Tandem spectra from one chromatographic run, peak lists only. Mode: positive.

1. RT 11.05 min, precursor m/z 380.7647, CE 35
|m/z|Relative|
|:-:|:-:|
|296.7698|100|
|362.0302|5|

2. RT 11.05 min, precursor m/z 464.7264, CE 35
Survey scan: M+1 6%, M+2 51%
|m/z|Relative|
|:-:|:-:|
|380.6544|100|

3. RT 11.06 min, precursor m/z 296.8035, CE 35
|m/z|Relative|
|:-:|:-:|
|212.8453|100|

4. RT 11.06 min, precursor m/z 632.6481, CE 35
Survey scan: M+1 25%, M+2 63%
|m/z|Relative|
|:-:|:-:|
|380.7467|8|
|464.6379|32|
|548.4634|100|

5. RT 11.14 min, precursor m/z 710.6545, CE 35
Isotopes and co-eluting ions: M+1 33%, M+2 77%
|m/z|Relative|
|:-:|:-:|
|290.8022|6|
|541.8354|21|
|542.4824|100|
|544.5717|4|
|604.3262|10|
|623.7100|11|
|625.2578|12|
|625.9005|72|
|626.6299|20|
|650.5103|5|

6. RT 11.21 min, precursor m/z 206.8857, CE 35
|m/z|Relative|
|:-:|:-:|
|122.8166|100|

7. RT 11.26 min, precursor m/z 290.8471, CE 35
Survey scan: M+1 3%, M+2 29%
|m/z|Relative|
|:-:|:-:|
|206.8128|100|

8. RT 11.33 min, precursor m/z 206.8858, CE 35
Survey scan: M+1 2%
|m/z|Relative|
|:-:|:-:|
|122.8029|100|

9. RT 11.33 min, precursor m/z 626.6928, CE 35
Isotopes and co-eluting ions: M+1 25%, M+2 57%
|m/z|Relative|
|:-:|:-:|
|542.0497|29|
|542.6635|100|
|580.4384|6|

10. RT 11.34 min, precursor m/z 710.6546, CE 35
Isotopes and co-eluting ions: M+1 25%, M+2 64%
|m/z|Relative|
|:-:|:-:|
|458.4951|13|
|540.0688|6|
|542.3526|80|
|604.3777|5|
|623.5909|10|
|625.8364|100|
|626.8564|17|
|664.3004|10|
|668.4365|3|

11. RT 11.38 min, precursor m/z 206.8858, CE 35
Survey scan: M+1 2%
|m/z|Relative|
|:-:|:-:|
|122.7691|100|

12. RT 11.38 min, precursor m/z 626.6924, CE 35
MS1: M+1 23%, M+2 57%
|m/z|Relative|
|:-:|:-:|
|541.7868|4|
|542.4451|100|
|580.5110|3|

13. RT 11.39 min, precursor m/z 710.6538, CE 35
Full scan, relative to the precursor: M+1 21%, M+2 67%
|m/z|Relative|
|:-:|:-:|
|290.9857|5|
|374.3836|5|
|458.5100|30|
|539.6652|5|
|541.8138|26|
|542.5441|100|
|623.6533|6|
|625.7989|100|
|626.6824|36|
|664.2914|17|

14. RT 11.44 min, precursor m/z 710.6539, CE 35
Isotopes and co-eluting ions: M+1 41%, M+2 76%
|m/z|Relative|
|:-:|:-:|
|290.8604|4|
|458.5410|26|
|542.3895|100|
|623.7411|7|
|625.8939|37|
|626.6071|23|
|664.4000|7|

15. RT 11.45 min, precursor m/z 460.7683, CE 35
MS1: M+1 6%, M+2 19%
|m/z|Relative|
|:-:|:-:|
|206.9010|11|
|208.8448|9|
|290.7725|50|
|292.8070|100|

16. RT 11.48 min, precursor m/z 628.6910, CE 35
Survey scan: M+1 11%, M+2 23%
|m/z|Relative|
|:-:|:-:|
|460.5127|16|
|542.2022|10|
|544.4305|100|

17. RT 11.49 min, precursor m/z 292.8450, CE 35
|m/z|Relative|
|:-:|:-:|
|206.8651|32|
|208.8036|100|

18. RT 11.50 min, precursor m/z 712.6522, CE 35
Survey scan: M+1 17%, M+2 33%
|m/z|Relative|
|:-:|:-:|
|376.7954|6|
|460.5168|24|
|542.6744|23|
|544.5316|100|
|625.6708|11|
|626.5044|10|
|627.7101|35|
|628.4653|5|
|665.6254|14|
|666.5640|6|

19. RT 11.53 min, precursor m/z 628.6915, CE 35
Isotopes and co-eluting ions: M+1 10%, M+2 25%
|m/z|Relative|
|:-:|:-:|
|460.4300|35|
|461.0417|5|
|542.4748|6|
|544.4526|100|
|582.5230|12|
|609.9426|5|

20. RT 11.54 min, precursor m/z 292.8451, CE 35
|m/z|Relative|
|:-:|:-:|
|206.7900|32|
|208.7755|100|

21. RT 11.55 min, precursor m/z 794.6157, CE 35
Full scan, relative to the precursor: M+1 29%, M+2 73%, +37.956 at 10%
|m/z|Relative|
|:-:|:-:|
|290.6870|4|
|458.4395|20|
|542.4579|100|
|626.3160|40|
|709.8256|12|
|710.4468|50|

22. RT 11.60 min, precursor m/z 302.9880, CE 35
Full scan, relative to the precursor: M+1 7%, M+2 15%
|m/z|Relative|
|:-:|:-:|
|170.9900|7|
|174.8835|13|
|218.9846|60|
|227.1301|31|
|231.0920|100|
|232.1685|23|
|273.0934|47|
|274.0255|13|
|285.1541|63|
|286.2947|34|

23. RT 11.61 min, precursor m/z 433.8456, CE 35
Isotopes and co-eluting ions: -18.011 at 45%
|m/z|Relative|
|:-:|:-:|
|150.8902|45|
|190.9229|30|
|235.0047|20|
|248.1078|11|
|249.9464|11|
|252.8987|67|
|313.0272|100|
|349.7524|32|
|373.0544|15|
|415.0731|36|

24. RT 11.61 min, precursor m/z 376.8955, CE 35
|m/z|Relative|
|:-:|:-:|
|182.1153|4|
|184.0139|4|
|209.0010|11|
|232.0694|10|
|233.9768|17|
|292.8027|100|
|305.2587|4|
|358.9997|14|

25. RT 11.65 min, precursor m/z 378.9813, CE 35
|m/z|Relative|
|:-:|:-:|
|208.9064|100|

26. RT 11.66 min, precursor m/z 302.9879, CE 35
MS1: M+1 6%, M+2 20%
|m/z|Relative|
|:-:|:-:|
|171.0321|37|
|186.0962|13|
|244.0960|12|
|256.9728|8|
|267.1824|11|
|268.0638|10|
|272.9603|20|
|274.2159|12|
|285.3127|100|
|286.1269|89|

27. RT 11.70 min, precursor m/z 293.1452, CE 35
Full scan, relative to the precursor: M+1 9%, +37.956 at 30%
|m/z|Relative|
|:-:|:-:|
|130.0576|9|
|147.0378|100|
|209.0459|44|
|218.8592|4|
|231.0468|3|
|231.9515|7|
|275.1042|16|

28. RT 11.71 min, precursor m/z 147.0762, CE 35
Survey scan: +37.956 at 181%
|m/z|Relative|
|:-:|:-:|
|129.9226|100|

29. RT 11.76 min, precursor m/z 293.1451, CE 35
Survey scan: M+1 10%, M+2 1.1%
|m/z|Relative|
|:-:|:-:|
|129.9616|5|
|146.9953|100|

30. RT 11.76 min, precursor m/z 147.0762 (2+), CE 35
|m/z|Relative|
|:-:|:-:|
|130.0313|100|

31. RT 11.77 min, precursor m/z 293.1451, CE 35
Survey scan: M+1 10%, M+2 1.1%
|m/z|Relative|
|:-:|:-:|
|129.9994|10|
|130.9820|5|
|131.9819|24|
|147.0030|95|
|148.0601|100|
|258.2012|5|
|275.3394|5|
|276.2191|11|

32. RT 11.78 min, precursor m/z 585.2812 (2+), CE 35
|m/z|Relative|
|:-:|:-:|
|224.6139|25|
|307.0543|32|
|347.2650|21|
|398.6871|9|
|439.0612|100|
|468.6916|9|
|487.2322|26|
|531.0792|15|
|538.9472|43|
|567.4321|29|

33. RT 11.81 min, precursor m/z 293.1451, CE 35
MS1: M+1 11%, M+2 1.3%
|m/z|Relative|
|:-:|:-:|
|130.0432|5|
|147.0060|100|

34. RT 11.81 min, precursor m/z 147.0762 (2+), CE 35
|m/z|Relative|
|:-:|:-:|
|130.0094|100|

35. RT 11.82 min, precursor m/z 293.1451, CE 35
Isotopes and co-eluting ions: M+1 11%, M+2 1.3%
|m/z|Relative|
|:-:|:-:|
|129.9860|3|
|131.9873|17|
|146.9551|75|
|148.0459|100|
|150.1713|3|
|232.0693|17|
|258.0435|5|
|276.2693|6|

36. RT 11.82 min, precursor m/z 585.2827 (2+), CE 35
|m/z|Relative|
|:-:|:-:|
|322.9429|19|
|347.3340|23|
|378.6965|57|
|381.3867|20|
|423.2840|26|
|439.0529|25|
|539.0735|100|
|549.3680|28|
|567.0509|89|
|568.2225|22|

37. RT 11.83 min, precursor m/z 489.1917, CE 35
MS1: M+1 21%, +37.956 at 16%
|m/z|Relative|
|:-:|:-:|
|147.2094|100|
|342.2669|37|
|369.2708|20|
|472.0126|21|

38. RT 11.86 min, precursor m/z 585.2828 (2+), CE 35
|m/z|Relative|
|:-:|:-:|
|212.1062|17|
|222.0336|9|
|346.0054|21|
|347.1574|9|
|388.9584|9|
|391.2420|16|
|437.9962|12|
|439.1576|100|
|494.7669|22|
|567.1285|19|

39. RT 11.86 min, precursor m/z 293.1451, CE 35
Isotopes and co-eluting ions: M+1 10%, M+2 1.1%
|m/z|Relative|
|:-:|:-:|
|130.1144|9|
|132.0278|14|
|146.9734|100|
|148.0325|97|
|232.1079|50|

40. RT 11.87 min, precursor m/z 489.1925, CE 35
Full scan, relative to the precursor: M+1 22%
|m/z|Relative|
|:-:|:-:|
|147.1155|36|
|283.9496|13|
|297.9893|27|
|342.0957|22|
|343.0386|100|
|353.2396|21|
|472.1588|21|

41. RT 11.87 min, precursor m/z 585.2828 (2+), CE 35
|m/z|Relative|
|:-:|:-:|
|243.0026|15|
|256.9000|9|
|329.8777|20|
|347.3113|24|
|421.3906|10|
|439.1021|100|
|444.1465|20|
|488.4281|14|
|495.3901|8|
|567.6392|22|

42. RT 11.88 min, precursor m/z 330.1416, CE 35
|m/z|Relative|
|:-:|:-:|
|184.0656|100|
|312.1917|34|

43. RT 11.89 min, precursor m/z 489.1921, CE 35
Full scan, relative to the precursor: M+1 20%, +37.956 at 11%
|m/z|Relative|
|:-:|:-:|
|146.9821|100|
|222.1788|9|
|331.2614|16|
|353.3013|7|
|360.4327|21|
|374.0976|12|

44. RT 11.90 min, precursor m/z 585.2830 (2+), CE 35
|m/z|Relative|
|:-:|:-:|
|301.7095|6|
|365.2056|10|
|367.1489|5|
|376.4436|19|
|439.0871|100|
|487.0313|60|
|513.0399|16|
|568.3560|23|

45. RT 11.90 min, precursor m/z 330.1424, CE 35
|m/z|Relative|
|:-:|:-:|
|184.0328|100|
|312.0845|35|
|312.8245|3|

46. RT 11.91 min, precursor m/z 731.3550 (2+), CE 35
|m/z|Relative|
|:-:|:-:|
|375.3635|100|
|388.4338|32|
|499.0588|37|
|545.4277|47|
|550.9794|45|
|567.0923|85|
|633.1203|86|
|712.9564|57|

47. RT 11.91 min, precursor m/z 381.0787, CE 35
|m/z|Relative|
|:-:|:-:|
|212.7833|29|
|219.1757|33|
|234.2582|50|
|273.3350|42|
|276.0757|100|
|282.1884|14|
|336.3669|19|
|344.2263|19|
|363.1841|91|
|364.1841|16|

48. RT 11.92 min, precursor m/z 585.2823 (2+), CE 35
|m/z|Relative|
|:-:|:-:|
|297.1049|11|
|303.3595|12|
|314.8243|11|
|347.2654|14|
|439.0861|100|
|487.1870|16|
|488.2007|21|
|495.9319|12|
|522.8003|12|
|567.0281|42|

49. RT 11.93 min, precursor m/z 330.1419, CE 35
|m/z|Relative|
|:-:|:-:|
|184.0567|100|
|312.2773|58|
|313.1880|5|

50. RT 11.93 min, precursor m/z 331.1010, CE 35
|m/z|Relative|
|:-:|:-:|
|184.1580|4|
|185.0719|7|
|312.9741|71|
|314.0821|100|

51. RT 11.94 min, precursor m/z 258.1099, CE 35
|m/z|Relative|
|:-:|:-:|
|103.9705|100|

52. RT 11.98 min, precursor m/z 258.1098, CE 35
|m/z|Relative|
|:-:|:-:|
|103.9783|100|

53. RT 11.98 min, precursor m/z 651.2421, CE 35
|m/z|Relative|
|:-:|:-:|
|271.2397|14|
|383.0729|26|
|405.0315|11|
|407.1233|12|
|455.2079|12|
|505.0745|80|
|515.2017|12|
|529.9454|44|
|553.1282|100|
|615.2233|37|

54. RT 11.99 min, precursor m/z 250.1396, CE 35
|m/z|Relative|
|:-:|:-:|
|96.9622|96|
|111.9603|20|
|190.1116|100|
|191.1975|20|
|191.9954|25|
|203.9975|28|
|222.1880|23|
|231.9961|35|
|232.9467|37|
|240.9396|38|

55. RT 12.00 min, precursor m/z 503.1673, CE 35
|m/z|Relative|
|:-:|:-:|
|147.1046|43|
|177.1585|36|
|323.8975|18|
|355.9388|63|
|378.3474|55|
|382.9891|22|
|395.1932|37|
|415.3092|38|
|467.2090|28|
|485.2723|100|

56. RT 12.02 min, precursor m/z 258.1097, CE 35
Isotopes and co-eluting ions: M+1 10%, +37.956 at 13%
|m/z|Relative|
|:-:|:-:|
|103.9923|100|

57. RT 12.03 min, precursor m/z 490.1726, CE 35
|m/z|Relative|
|:-:|:-:|
|148.1021|100|

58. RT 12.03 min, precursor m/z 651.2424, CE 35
|m/z|Relative|
|:-:|:-:|
|271.1203|20|
|407.1438|34|
|454.7254|18|
|487.1741|26|
|501.0162|23|
|502.7842|67|
|503.6716|74|
|505.0483|100|
|553.0316|73|
|633.2787|30|

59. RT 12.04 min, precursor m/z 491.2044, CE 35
|m/z|Relative|
|:-:|:-:|
|146.9646|37|
|148.0280|100|
|149.1311|28|
|319.2043|4|
|326.0002|4|
|344.0395|6|
|401.1626|5|
|419.0843|13|

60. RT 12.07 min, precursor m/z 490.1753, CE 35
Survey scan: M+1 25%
|m/z|Relative|
|:-:|:-:|
|147.9437|100|

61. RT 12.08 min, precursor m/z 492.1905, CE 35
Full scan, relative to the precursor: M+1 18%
|m/z|Relative|
|:-:|:-:|
|147.9896|100|
|183.0102|5|

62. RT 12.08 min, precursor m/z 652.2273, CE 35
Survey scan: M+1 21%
|m/z|Relative|
|:-:|:-:|
|288.8298|24|
|306.9526|6|
|324.2371|6|
|324.9185|100|
|342.7615|22|
|472.1049|7|
|486.2557|13|
|486.9749|22|
|504.1719|5|
|634.1950|11|

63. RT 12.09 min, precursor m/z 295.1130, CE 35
|m/z|Relative|
|:-:|:-:|
|142.1646|5|
|144.0614|6|
|148.0197|58|
|174.8542|4|
|203.9182|4|
|234.9269|13|
|249.0999|7|
|251.1100|5|
|259.0862|13|
|277.0192|100|

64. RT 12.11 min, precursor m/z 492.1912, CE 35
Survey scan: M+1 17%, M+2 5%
|m/z|Relative|
|:-:|:-:|
|148.0424|100|
|183.0416|6|
|344.8052|3|

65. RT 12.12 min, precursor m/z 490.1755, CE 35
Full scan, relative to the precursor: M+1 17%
|m/z|Relative|
|:-:|:-:|
|148.0211|100|
|207.0849|4|
|259.0479|4|
|324.8905|7|
|361.2594|7|
|371.2524|3|
|378.0269|4|
|472.1524|6|

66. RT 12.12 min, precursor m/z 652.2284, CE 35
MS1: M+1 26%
|m/z|Relative|
|:-:|:-:|
|271.1123|7|
|287.8171|5|
|288.9489|38|
|306.8073|9|
|325.0744|100|
|342.8494|31|
|472.2196|10|
|486.7650|49|
|504.1334|11|
|634.2084|14|

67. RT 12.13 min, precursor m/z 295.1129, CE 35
|m/z|Relative|
|:-:|:-:|
|147.9772|57|
|192.9133|9|
|204.1227|10|
|235.0243|10|
|249.1609|11|
|250.1295|6|
|259.1037|37|
|267.1592|17|
|277.1714|100|
|280.2792|8|

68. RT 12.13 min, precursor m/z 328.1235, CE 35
|m/z|Relative|
|:-:|:-:|
|133.0472|16|
|148.0864|100|
|177.0847|31|
|223.0826|22|
|237.7966|48|
|284.2700|22|
|285.0012|23|
|299.3453|14|
|309.9449|86|
|319.3232|16|

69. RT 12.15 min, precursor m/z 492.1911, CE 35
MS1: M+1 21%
|m/z|Relative|
|:-:|:-:|
|147.9696|100|
|183.0783|7|
|344.9042|3|

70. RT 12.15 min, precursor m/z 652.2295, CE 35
|m/z|Relative|
|:-:|:-:|
|288.8068|28|
|310.1011|10|
|321.0271|7|
|324.8158|100|
|342.9698|24|
|472.1912|9|
|486.0149|9|
|486.8305|38|
|504.9045|21|
|634.1406|12|

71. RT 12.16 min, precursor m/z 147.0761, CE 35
|m/z|Relative|
|:-:|:-:|
|129.9416|100|

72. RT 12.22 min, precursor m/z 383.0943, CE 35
|m/z|Relative|
|:-:|:-:|
|155.0448|11|
|181.0507|12|
|203.1777|24|
|221.1943|61|
|251.2690|19|
|263.2221|12|
|291.2162|100|
|292.1293|95|
|319.9927|25|
|365.1081|14|

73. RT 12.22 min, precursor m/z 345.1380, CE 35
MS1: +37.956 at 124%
|m/z|Relative|
|:-:|:-:|
|128.9718|3|
|147.0269|11|
|164.9525|12|
|182.9621|100|

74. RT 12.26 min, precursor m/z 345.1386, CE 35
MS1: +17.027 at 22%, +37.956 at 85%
|m/z|Relative|
|:-:|:-:|
|146.9380|13|
|165.0089|11|
|183.0313|100|

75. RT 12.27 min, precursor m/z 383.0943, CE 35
|m/z|Relative|
|:-:|:-:|
|203.0675|28|
|214.2039|12|
|220.9945|100|
|291.2811|17|
|292.1917|52|
|299.1161|22|
|325.1064|12|
|341.3558|14|
|365.2122|44|
|366.0748|14|

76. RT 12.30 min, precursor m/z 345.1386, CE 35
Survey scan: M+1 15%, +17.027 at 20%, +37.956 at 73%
|m/z|Relative|
|:-:|:-:|
|128.9111|3|
|147.0181|14|
|165.0486|14|
|182.9863|100|

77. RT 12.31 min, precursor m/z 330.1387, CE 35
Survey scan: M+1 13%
|m/z|Relative|
|:-:|:-:|
|130.0607|6|
|133.9327|5|
|148.0662|100|
|223.1186|6|
|238.2825|8|
|239.9399|6|
|252.0207|6|
|277.0915|4|
|311.3611|12|
|312.3662|80|

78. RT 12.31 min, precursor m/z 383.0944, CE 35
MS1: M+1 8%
|m/z|Relative|
|:-:|:-:|
|201.1790|50|
|221.1815|59|
|236.2598|89|
|264.2168|39|
|270.7611|62|
|290.7507|100|
|292.0998|92|
|301.3668|39|
|323.1601|21|
|347.1645|44|

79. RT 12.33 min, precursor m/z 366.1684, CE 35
|m/z|Relative|
|:-:|:-:|
|161.8052|19|
|194.8206|49|
|204.0705|100|
|205.1443|37|
|246.1070|24|
|269.2346|16|
|276.1420|19|
|278.1599|21|
|320.1902|24|
|348.2666|21|

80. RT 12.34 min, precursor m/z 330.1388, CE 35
|m/z|Relative|
|:-:|:-:|
|101.9886|4|
|147.9808|42|
|175.1735|6|
|239.1026|14|
|243.1424|4|
|277.2155|13|
|299.1625|4|
|311.3136|25|
|312.2775|100|
|312.9674|4|

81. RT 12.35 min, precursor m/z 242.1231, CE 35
|m/z|Relative|
|:-:|:-:|
|79.8984|100|
|196.0550|3|
|200.1187|3|
|224.1340|14|

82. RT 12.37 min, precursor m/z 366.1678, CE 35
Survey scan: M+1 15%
|m/z|Relative|
|:-:|:-:|
|167.9144|4|
|183.9697|4|
|204.0614|16|
|205.0982|14|
|275.1787|100|
|284.9457|12|
|304.0768|4|
|330.2027|3|
|348.2689|16|
|351.9784|4|

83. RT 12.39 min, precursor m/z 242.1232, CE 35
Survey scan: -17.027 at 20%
|m/z|Relative|
|:-:|:-:|
|79.9538|100|
|196.1378|7|

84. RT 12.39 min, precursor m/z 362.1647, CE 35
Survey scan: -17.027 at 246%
|m/z|Relative|
|:-:|:-:|
|203.2453|22|
|215.2183|64|
|227.2294|39|
|232.0643|28|
|271.0802|31|
|282.0493|29|
|298.1795|28|
|320.1963|37|
|327.2362|28|
|344.3955|100|

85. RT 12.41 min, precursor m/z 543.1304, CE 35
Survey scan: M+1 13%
|m/z|Relative|
|:-:|:-:|
|363.0200|7|
|381.0532|100|

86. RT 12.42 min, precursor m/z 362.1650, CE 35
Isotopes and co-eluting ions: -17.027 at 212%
|m/z|Relative|
|:-:|:-:|
|173.1740|37|
|213.1147|71|
|257.2278|39|
|281.1267|83|
|320.7962|18|
|327.2290|42|
|334.1848|100|
|345.0685|48|
|348.2515|56|
|353.7977|96|

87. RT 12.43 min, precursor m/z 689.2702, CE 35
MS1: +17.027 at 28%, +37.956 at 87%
|m/z|Relative|
|:-:|:-:|
|257.2195|9|
|426.9734|4|
|435.0063|8|
|435.9482|21|
|437.2045|6|
|516.6072|100|
|524.3087|4|
|527.2084|29|
|528.4796|4|
|629.4684|7|

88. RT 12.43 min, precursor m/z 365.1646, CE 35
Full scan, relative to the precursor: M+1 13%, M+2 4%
|m/z|Relative|
|:-:|:-:|
|194.2440|9|
|195.0641|10|
|202.9333|11|
|204.1110|100|
|245.8491|5|
|275.1995|98|
|275.8098|7|
|324.2946|12|
|330.3527|15|
|348.2209|20|

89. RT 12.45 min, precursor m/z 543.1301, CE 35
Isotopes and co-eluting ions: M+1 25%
|m/z|Relative|
|:-:|:-:|
|363.0954|4|
|381.0526|100|

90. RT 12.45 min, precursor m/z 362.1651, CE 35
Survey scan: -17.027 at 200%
|m/z|Relative|
|:-:|:-:|
|180.2085|32|
|209.9925|24|
|219.0872|36|
|272.1909|74|
|281.3456|98|
|290.2833|38|
|296.1740|33|
|320.8391|100|
|326.3009|27|
|344.3321|99|

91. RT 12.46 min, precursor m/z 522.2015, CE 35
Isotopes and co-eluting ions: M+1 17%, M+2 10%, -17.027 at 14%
|m/z|Relative|
|:-:|:-:|
|147.9351|65|
|192.9085|11|
|288.8707|35|
|324.8665|100|
|340.1635|18|
|343.1483|13|
|486.0061|12|
|486.8995|15|
|503.2295|28|
|504.4341|38|

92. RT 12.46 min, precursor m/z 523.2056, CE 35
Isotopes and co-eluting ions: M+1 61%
|m/z|Relative|
|:-:|:-:|
|345.1431|4|
|362.6688|62|
|363.3057|24|
|443.7739|100|
|444.7204|24|

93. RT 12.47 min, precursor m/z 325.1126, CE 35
|m/z|Relative|
|:-:|:-:|
|162.9105|9|
|212.1364|3|
|268.1581|100|
|269.1792|20|
|289.0970|6|

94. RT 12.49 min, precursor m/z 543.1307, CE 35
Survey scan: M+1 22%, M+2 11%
|m/z|Relative|
|:-:|:-:|
|381.0858|100|

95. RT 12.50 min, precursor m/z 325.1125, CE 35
|m/z|Relative|
|:-:|:-:|
|126.9425|6|
|145.0053|13|
|162.9204|49|
|258.8120|8|
|268.1971|100|
|269.2870|21|
|271.0056|20|
|288.1443|13|
|289.0410|55|
|306.9164|13|

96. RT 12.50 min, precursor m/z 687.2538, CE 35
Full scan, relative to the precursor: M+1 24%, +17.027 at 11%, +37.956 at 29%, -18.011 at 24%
|m/z|Relative|
|:-:|:-:|
|354.1406|5|
|362.9176|31|
|435.2773|59|
|516.2093|100|
|525.2459|89|
|543.2409|4|
|626.3301|6|

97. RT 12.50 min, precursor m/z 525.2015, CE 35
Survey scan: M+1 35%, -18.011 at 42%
|m/z|Relative|
|:-:|:-:|
|183.0250|4|
|270.9525|3|
|272.2083|5|
|344.3696|5|
|362.9000|100|
|444.3663|15|
|506.4644|5|

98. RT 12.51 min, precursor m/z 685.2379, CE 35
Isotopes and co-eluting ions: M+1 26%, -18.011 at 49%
|m/z|Relative|
|:-:|:-:|
|342.4113|48|
|394.9062|87|
|505.5846|100|
|667.6230|33|

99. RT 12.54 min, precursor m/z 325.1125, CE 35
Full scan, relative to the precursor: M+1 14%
|m/z|Relative|
|:-:|:-:|
|126.8896|14|
|144.8904|26|
|162.8680|72|
|258.7960|15|
|268.1821|67|
|269.1853|14|
|270.9949|35|
|288.2358|15|
|288.9714|100|
|306.9968|15|

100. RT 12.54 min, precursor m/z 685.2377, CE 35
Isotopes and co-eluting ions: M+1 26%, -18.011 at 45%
|m/z|Relative|
|:-:|:-:|
|482.9642|94|
|492.2543|100|
|505.1932|66|

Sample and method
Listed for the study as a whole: Petroselinum crispum, blank sample
Instrument: LTQ-FT (Thermo Fisher Scientific)
This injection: tissue: shoot; cultivar: Paramount; organism: Petroselinum crispum; treatment: greenhouse grown
Title: LC-MS analysis of parsley
